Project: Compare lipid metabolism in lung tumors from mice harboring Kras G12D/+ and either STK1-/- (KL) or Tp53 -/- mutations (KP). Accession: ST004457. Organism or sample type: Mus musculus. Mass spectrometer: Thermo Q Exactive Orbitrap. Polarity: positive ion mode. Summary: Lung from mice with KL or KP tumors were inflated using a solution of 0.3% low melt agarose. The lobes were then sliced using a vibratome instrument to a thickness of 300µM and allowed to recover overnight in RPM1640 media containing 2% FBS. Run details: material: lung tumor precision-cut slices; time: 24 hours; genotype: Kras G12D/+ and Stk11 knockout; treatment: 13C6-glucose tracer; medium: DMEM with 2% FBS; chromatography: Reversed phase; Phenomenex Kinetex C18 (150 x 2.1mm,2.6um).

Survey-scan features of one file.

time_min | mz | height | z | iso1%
6.46 | 480.348 | 1.4e7 | - | -
6.46 | 477.338 | 1.2e7 | - | -
6.46 | 476.335 | 1.0e7 | - | -
6.46 | 475.331 | 6.7e6 | - | -
6.46 | 506.264 | 2.5e6 | - | -
6.46 | 655.316 | 1.5e6 | 1 | 43
6.47 | 558.303 | 3.6e6 | 1 | 33
6.48 | 573.303 | 8.6e6 | 1 | 27
6.49 | 542.426 | 3.5e6 | 1 | 36
6.49 | 576.313 | 1.5e6 | 1 | 28
6.49 | 450.297 | 1.4e6 | - | -
6.49 | 595.285 | 1.4e6 | - | -
6.50 | 498.282 | 9.3e6 | 1 | 23
6.50 | 276.290 | 1.7e6 | 1 | 17
6.51 | 638.403 | 1.4e6 | 1 | 36
6.54 | 426.261 | 6.4e6 | 1 | 20
6.54 | 524.298 | 3.2e6 | 1 | 28
6.54 | 429.271 | 1.7e6 | 1 | 22
6.54 | 548.298 | 1.3e6 | - | -
6.55 | 498.399 | 3.8e6 | 1 | 25
6.55 | 532.280 | 1.6e6 | - | -
6.55 | 553.372 | 1.2e6 | 1 | 26
6.58 | 277.216 | 1.8e6 | 1 | 22
6.58 | 564.306 | 1.4e6 | 1 | 31
6.58 | 584.473 | 1.2e6 | 1 | 33
6.59 | 316.284 | 3.6e6 | 1 | 17
6.59 | 545.334 | 3.3e6 | 1 | 28
6.59 | 383.246 | 2.2e6 | 1 | 16
6.59 | 320.316 | 1.8e6 | 1 | 24
6.59 | 488.298 | 1.2e6 | 1 | 26
6.60 | 452.277 | 6.7e6 | 1 | 24
6.60 | 507.269 | 6.1e6 | 1 | 22
6.60 | 473.297 | 5.9e6 | 1 | 18
6.60 | 491.308 | 5.3e6 | - | -
6.60 | 455.286 | 3.8e6 | 1 | 17
6.60 | 303.289 | 3.7e6 | 1 | 17
6.60 | 540.447 | 1.9e6 | 1 | 30
6.61 | 470.286 | 1.2e6 | 1 | 22
6.62 | 454.374 | 3.4e6 | 1 | 27
6.62 | 496.420 | 2.6e6 | 1 | 28
